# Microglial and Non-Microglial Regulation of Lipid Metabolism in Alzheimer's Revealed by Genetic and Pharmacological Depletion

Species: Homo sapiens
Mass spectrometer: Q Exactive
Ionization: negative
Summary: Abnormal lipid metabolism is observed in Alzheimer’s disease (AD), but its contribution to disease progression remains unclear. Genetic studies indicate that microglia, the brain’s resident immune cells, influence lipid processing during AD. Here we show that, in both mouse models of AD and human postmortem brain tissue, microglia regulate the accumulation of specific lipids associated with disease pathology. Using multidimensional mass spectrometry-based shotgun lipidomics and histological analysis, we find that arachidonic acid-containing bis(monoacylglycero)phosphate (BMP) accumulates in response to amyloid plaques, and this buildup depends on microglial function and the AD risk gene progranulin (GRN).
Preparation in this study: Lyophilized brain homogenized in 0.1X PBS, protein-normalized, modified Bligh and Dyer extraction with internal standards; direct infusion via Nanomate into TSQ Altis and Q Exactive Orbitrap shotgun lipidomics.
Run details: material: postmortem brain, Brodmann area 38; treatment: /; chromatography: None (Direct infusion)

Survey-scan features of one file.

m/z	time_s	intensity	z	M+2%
892.526	223	3.1e5	-	-
820.846	223	2.8e5	-	-
770.526	223	2.4e5	-	-
618.374	223	2.4e5	-	-
763.502	223	2.3e5	2	-
867.512	223	1.7e5	-	-
868.591	223	1.7e5	-	-
673.475	223	1.6e5	1	-
889.619	224	3.3e6	-	-
902.631	224	2.2e6	-	-
858.513	224	2.0e6	-	-
738.494	224	1.8e6	1	-
695.471	224	1.4e6	-	-
748.981	224	1.1e6	2	-
866.584	224	1.1e6	-	-
806.525	224	8.2e5	-	-
820.506	224	7.4e5	-	-
735.974	224	7.0e5	-	-
592.401	224	7.0e5	-	-
748.515	224	6.8e5	1	-
747.973	224	6.7e5	-	-
881.510	224	6.6e5	-	-
802.553	224	6.0e5	-	-
835.558	224	4.8e5	-	-
850.550	224	4.6e5	1	-
904.646	224	4.5e5	-	-
752.004	224	4.5e5	1	-
934.657	224	3.5e5	-	-
900.616	224	3.1e5	-	-
628.538	224	2.9e5	1	-
907.526	224	2.7e5	-	-
751.540	224	2.5e5	1	-
714.465	224	2.5e5	1	-
678.398	224	2.3e5	-	-
710.966	224	2.3e5	-	-
711.431	224	2.1e5	-	-
885.586	224	2.1e5	-	-
862.646	224	1.7e5	-	-
851.521	224	1.7e5	-	-
901.536	224	1.7e5	-	-
698.464	224	1.6e5	-	-
816.526	224	1.6e5	-	-
931.629	224	1.6e5	-	-
714.492	225	3.1e5	-	-
607.467	225	1.6e5	-	-
780.523	226	2.9e5	-	-
786.559	226	2.7e5	-	-
788.574	226	1.6e5	-	-
855.494	226	1.6e5	1	-
886.836	227	9.7e5	-	-
575.439	227	6.5e5	-	-
859.524	227	5.6e5	-	-
791.533	227	3.0e5	-	-
722.447	227	2.1e5	-	-
831.531	227	1.9e5	-	-
918.826	227	1.8e5	-	-
556.312	227	1.6e5	-	-
678.398	228	1.7e5	-	-
788.499	228	1.7e5	-	-
724.479	229	1.6e6	-	-
748.479	229	1.2e6	-	-
617.365	229	1.6e5	-	-
904.646	232	2.1e5	-	-
885.586	235	2.2e5	-	-
885.496	235	2.1e5	-	-
835.483	235	2.1e5	-	-
788.575	235	1.8e5	-	-
850.515	235	1.8e5	-	-
592.860	236	1.7e5	-	-
